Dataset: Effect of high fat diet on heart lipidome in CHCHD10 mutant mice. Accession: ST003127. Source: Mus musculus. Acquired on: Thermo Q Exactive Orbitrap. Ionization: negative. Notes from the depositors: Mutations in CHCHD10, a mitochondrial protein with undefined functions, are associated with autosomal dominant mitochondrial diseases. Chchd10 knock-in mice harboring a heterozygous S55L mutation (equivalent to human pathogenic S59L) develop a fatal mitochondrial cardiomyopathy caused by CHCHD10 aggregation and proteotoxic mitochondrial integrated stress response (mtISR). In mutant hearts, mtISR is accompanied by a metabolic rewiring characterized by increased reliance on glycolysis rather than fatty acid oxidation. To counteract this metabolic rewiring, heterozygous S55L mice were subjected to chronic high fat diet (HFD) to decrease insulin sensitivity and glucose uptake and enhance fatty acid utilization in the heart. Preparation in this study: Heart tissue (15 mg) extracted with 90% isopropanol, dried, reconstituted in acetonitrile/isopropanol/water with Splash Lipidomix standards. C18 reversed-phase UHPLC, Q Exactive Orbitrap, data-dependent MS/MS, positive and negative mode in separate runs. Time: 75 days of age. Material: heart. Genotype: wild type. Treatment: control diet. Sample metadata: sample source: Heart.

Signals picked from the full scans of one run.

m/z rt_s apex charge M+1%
821.5340 871 4.6e5 1 47
768.4972 871 2.5e5 - -
967.4948 871 1.6e5 - -
897.4697 871 1.1e5 1 35
1003.4943 871 1.1e5 - -
819.5180 871 1.1e5 - -
983.4603 871 9.9e4 - -
248.9215 871 7.9e4 - -
634.8816 871 7.8e4 - -
1155.4826 871 6.7e4 - -
964.4538 871 6.4e4 1 72
941.4914 872 2.1e5 - -
1087.4958 872 1.6e5 1 56
916.5320 872 1.5e5 1 58
1014.4971 872 1.3e5 1 37
981.5049 872 9.6e4 1 46
1035.4826 872 9.4e4 - -
818.4509 872 9.4e4 1 40
1024.4621 872 6.8e4 1 88
1050.4405 872 6.7e4 1 104
950.5904 872 5.8e4 1 86
1054.4475 872 5.7e4 - -
982.4518 872 5.7e4 - -
958.4379 872 5.6e4 - -
845.4699 873 2.4e5 1 44
1271.7472 873 1.7e5 1 77
1104.4826 873 9.0e4 - -
1009.4773 873 8.1e4 - -
823.4896 873 8.1e4 1 26
844.4545 873 7.5e4 - -
797.5348 874 2.2e5 - -
896.4662 874 1.9e5 - -
842.5147 874 1.0e5 1 60
913.4578 876 8.8e4 1 38
1197.7490 876 8.3e4 - -
764.5008 876 6.6e4 - -
830.5336 876 6.4e4 - -
1103.4682 876 5.8e4 - -
909.5519 878 3.7e5 1 52
924.5764 878 3.1e5 1 62
